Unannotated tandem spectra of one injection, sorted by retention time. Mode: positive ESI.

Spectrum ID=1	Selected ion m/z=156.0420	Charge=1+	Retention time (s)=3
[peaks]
72.938 (29)
74.097 (17)
90.948 (10)
102.948 (2)
108.958 (6)
113.964 (45)
114.965 (4)
115.964 (3)
130.063 (10)
131.974 (28)
132.976 (2)
137.025 (2)
156.042 (100)
END

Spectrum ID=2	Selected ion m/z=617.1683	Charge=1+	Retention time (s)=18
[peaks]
65.969 (6)
98.976 (7)
158.997 (8)
173.013 (11)
185.013 (10)
293.054 (23)
298.684 (7)
311.064 (42)
450.321 (7)
462.351 (8)
561.446 (8)
617.167 (100)
END

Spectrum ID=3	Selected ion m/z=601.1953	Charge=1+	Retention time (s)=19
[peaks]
77.046 (4)
85.029 (6)
141.826 (4)
143.019 (7)
157.034 (6)
161.030 (7)
168.133 (4)
175.045 (7)
185.030 (4)
187.044 (6)
189.062 (4)
192.892 (4)
203.040 (7)
223.067 (7)
247.065 (5)
265.078 (5)
277.077 (12)
278.072 (4)
291.041 (5)
293.073 (5)
295.088 (45)
311.068 (5)
335.775 (4)
335.834 (4)
439.135 (6)
442.678 (5)
455.108 (28)
601.193 (100)
END

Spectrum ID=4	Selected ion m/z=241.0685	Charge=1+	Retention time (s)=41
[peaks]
84.081 (10)
128.082 (7)
129.102 (7)
151.984 (7)
169.011 (20)
195.113 (7)
198.113 (6)
223.057 (17)
224.092 (23)
241.068 (100)
END

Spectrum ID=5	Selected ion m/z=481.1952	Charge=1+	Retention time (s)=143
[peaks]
86.097 (7)
174.076 (77)
245.935 (6)
281.078 (8)
481.194 (100)
END

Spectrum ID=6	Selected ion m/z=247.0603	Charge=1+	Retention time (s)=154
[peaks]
70.066 (13)
81.884 (5)
107.087 (6)
124.087 (9)
247.060 (100)
END

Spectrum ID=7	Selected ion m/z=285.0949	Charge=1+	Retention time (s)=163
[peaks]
130.085 (8)
135.117 (8)
195.063 (26)
239.181 (9)
285.096 (100)
END

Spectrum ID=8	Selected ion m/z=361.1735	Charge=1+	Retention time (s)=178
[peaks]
60.056 (12)
73.041 (13)
84.081 (21)
93.974 (15)
107.087 (16)
109.066 (17)
135.043 (15)
148.073 (100)
191.116 (56)
231.976 (17)
233.126 (48)
234.112 (37)
234.134 (30)
236.090 (23)
263.707 (17)
325.183 (17)
END

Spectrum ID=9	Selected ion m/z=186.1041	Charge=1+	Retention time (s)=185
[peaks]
56.966 (3)
63.963 (3)
71.028 (3)
72.081 (3)
85.066 (3)
86.097 (3)
107.086 (4)
117.070 (4)
126.092 (5)
129.070 (4)
138.055 (6)
143.085 (5)
145.066 (4)
145.102 (8)
148.076 (5)
162.055 (5)
183.073 (5)
186.104 (100)
END

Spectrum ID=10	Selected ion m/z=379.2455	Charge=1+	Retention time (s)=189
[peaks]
72.081 (8)
86.097 (10)
120.080 (4)
185.164 (8)
207.896 (3)
379.246 (100)
END

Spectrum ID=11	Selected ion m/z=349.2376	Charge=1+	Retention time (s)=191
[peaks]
81.071 (10)
86.097 (9)
93.070 (14)
95.086 (16)
105.070 (9)
107.086 (16)
119.086 (14)
133.101 (10)
135.117 (8)
143.086 (10)
145.101 (19)
147.117 (18)
157.101 (12)
159.116 (9)
173.133 (11)
183.117 (9)
197.132 (9)
225.164 (11)
253.195 (9)
285.184 (11)
289.180 (21)
295.204 (15)
303.195 (18)
313.218 (13)
331.152 (9)
331.188 (15)
331.228 (15)
349.237 (100)
END

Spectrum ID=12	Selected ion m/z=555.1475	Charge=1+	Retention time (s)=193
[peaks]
84.081 (4)
180.102 (12)
181.095 (3)
259.748 (4)
532.703 (4)
555.147 (100)
END

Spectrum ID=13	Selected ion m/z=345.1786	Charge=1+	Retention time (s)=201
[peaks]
86.097 (7)
95.086 (4)
144.102 (4)
178.085 (6)
190.084 (20)
202.084 (9)
285.183 (5)
327.167 (100)
328.172 (10)
345.175 (76)
END

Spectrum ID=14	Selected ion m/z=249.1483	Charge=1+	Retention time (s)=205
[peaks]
52.015 (3)
71.096 (3)
79.055 (5)
81.070 (5)
91.055 (5)
93.070 (7)
105.070 (9)
107.086 (12)
119.086 (8)
123.081 (6)
131.086 (5)
133.065 (8)
133.101 (9)
145.101 (6)
147.080 (10)
159.117 (6)
165.091 (4)
175.076 (4)
185.132 (13)
189.127 (6)
203.143 (34)
231.103 (5)
231.138 (8)
249.147 (100)
END

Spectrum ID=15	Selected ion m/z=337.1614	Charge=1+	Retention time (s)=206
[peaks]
53.003 (4)
55.055 (8)
69.071 (7)
102.035 (5)
107.086 (7)
109.065 (7)
117.134 (5)
120.081 (15)
126.091 (9)
183.118 (7)
237.139 (9)
293.185 (6)
319.153 (11)
319.187 (12)
337.161 (100)
END

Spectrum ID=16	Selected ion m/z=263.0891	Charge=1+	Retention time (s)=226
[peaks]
56.966 (8)
70.066 (10)
81.071 (7)
91.055 (6)
93.070 (6)
95.086 (9)
97.943 (5)
107.086 (7)
108.927 (6)
110.097 (5)
121.102 (8)
132.995 (6)
133.102 (8)
138.092 (6)
159.117 (9)
160.121 (10)
203.106 (10)
216.182 (17)
217.123 (9)
217.156 (6)
227.106 (8)
231.113 (8)
236.746 (6)
245.117 (7)
263.089 (100)
END

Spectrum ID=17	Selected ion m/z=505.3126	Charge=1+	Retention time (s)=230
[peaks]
84.081 (6)
86.097 (10)
91.055 (4)
91.897 (4)
121.065 (14)
121.101 (6)
136.077 (4)
139.973 (5)
177.000 (4)
180.102 (6)
185.133 (5)
193.086 (9)
199.180 (5)
249.970 (5)
487.304 (9)
488.301 (6)
505.312 (100)
END

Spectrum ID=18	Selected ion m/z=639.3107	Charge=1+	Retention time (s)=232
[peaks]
54.930 (5)
69.012 (6)
212.065 (45)
224.066 (67)
225.071 (7)
345.155 (100)
389.144 (47)
392.270 (7)
436.957 (7)
470.239 (18)
514.229 (39)
579.313 (7)
623.685 (7)
639.318 (12)
END

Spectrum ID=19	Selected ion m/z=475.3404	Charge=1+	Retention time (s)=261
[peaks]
53.002 (3)
69.071 (6)
81.071 (8)
93.070 (6)
95.086 (12)
97.065 (4)
99.081 (9)
105.070 (9)
107.086 (7)
109.101 (12)
119.086 (6)
121.065 (6)
121.101 (6)
123.081 (4)
131.086 (8)
133.101 (5)
140.896 (4)
145.101 (6)
146.875 (4)
147.117 (5)
149.132 (5)
156.945 (4)
159.117 (10)
161.132 (9)
171.117 (5)
231.174 (5)
411.292 (6)
475.337 (100)
END

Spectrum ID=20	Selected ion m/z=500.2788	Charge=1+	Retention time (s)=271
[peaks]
78.919 (3)
95.086 (3)
115.062 (3)
145.100 (3)
165.974 (3)
436.279 (4)
438.793 (4)
500.277 (100)
END

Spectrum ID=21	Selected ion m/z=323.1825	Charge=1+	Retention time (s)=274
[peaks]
55.055 (5)
81.070 (4)
83.086 (6)
95.085 (4)
100.967 (3)
107.086 (4)
109.102 (5)
126.091 (12)
180.102 (11)
305.146 (5)
305.226 (8)
323.183 (100)
END

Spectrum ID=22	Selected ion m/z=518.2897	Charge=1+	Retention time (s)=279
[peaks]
60.024 (4)
62.903 (4)
71.923 (4)
487.080 (4)
518.289 (100)
END

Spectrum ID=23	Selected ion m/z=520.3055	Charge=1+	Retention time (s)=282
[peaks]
140.948 (4)
440.492 (5)
520.306 (100)
END

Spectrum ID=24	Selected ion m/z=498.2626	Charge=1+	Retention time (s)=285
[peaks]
124.043 (7)
230.953 (5)
258.099 (5)
498.264 (100)
END

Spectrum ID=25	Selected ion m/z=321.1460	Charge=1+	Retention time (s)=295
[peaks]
51.968 (5)
69.070 (7)
83.086 (8)
95.086 (9)
119.086 (7)
123.080 (18)
126.092 (8)
179.143 (9)
265.180 (18)
271.144 (7)
321.145 (100)
END

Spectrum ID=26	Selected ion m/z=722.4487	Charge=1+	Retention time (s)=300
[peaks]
126.092 (4)
166.087 (4)
168.102 (13)
180.102 (100)
287.174 (8)
293.186 (5)
305.186 (27)
430.270 (35)
431.270 (4)
END

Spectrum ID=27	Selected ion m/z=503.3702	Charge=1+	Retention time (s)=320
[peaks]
68.936 (73)
69.070 (82)
81.070 (80)
85.895 (82)
105.070 (88)
381.663 (100)
END

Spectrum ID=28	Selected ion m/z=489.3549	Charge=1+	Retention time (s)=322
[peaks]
107.086 (69)
109.101 (100)
204.213 (39)
311.325 (44)
432.237 (44)
END

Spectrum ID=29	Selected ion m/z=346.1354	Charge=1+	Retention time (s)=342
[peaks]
56.966 (19)
154.932 (14)
172.943 (76)
190.953 (100)
195.958 (4)
208.964 (6)
213.969 (4)
323.118 (11)
341.130 (53)
END

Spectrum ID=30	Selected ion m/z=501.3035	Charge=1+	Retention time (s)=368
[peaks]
331.259 (9)
349.275 (4)
385.650 (5)
501.302 (100)
END

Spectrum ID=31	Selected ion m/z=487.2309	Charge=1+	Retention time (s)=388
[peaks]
142.939 (17)
319.222 (1)
367.283 (5)
383.276 (1)
407.275 (2)
487.231 (100)
END

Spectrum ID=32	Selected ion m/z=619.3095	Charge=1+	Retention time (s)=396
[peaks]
142.938 (8)
151.034 (2)
195.060 (3)
237.071 (1)
239.086 (4)
265.102 (3)
499.360 (25)
500.364 (3)
539.353 (1)
619.310 (100)
END

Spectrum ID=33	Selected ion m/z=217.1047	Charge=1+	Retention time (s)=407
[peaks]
95.087 (8)
107.086 (11)
109.101 (10)
121.101 (13)
157.026 (13)
217.104 (100)
END

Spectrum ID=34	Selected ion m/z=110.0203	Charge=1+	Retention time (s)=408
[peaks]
67.055 (14)
67.935 (5)
77.999 (5)
81.070 (4)
87.005 (100)
88.005 (8)
96.010 (16)
97.010 (10)
END

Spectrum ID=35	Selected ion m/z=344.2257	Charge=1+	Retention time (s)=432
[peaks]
103.084 (11)
106.087 (38)
206.989 (14)
344.223 (100)
END

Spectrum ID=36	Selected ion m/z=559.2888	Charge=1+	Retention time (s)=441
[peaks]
57.061 (4)
73.986 (4)
74.900 (4)
86.888 (5)
142.938 (11)
415.250 (5)
559.288 (100)
END

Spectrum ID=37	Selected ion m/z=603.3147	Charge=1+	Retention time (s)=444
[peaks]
104.860 (3)
116.957 (3)
138.936 (3)
142.939 (7)
151.033 (4)
282.938 (4)
398.872 (3)
483.364 (18)
589.351 (4)
603.315 (100)
END

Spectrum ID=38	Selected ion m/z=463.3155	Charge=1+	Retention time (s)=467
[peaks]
59.001 (6)
104.928 (7)
196.082 (10)
383.313 (20)
463.316 (100)
END

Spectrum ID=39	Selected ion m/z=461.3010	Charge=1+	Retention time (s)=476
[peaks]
57.984 (5)
64.010 (5)
165.091 (15)
259.923 (5)
422.782 (6)
461.299 (100)
END

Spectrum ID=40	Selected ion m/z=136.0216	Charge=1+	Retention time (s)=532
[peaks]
91.054 (5)
94.900 (6)
95.061 (6)
109.076 (14)
116.076 (4)
136.022 (100)
END

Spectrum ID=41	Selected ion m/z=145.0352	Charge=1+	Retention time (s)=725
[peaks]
62.930 (9)
84.960 (40)
97.008 (9)
102.971 (11)
103.956 (4)
120.981 (6)
121.966 (48)
122.019 (100)
145.035 (5)
END

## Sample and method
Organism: Rattus norvegicus
MS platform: Q Exactive
Method: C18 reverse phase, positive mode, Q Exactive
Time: time point 3
Treatment: prebiotic diet (GOS and polydextrose)
Sleep: ad libitum
Extract: methanol-water methanol-water (1:1)
Latitude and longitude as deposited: 42.06 N, 87.67 W
Strain: Sprague Dawley
Material: feces
Data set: ONR Primary - Stool and Plasma
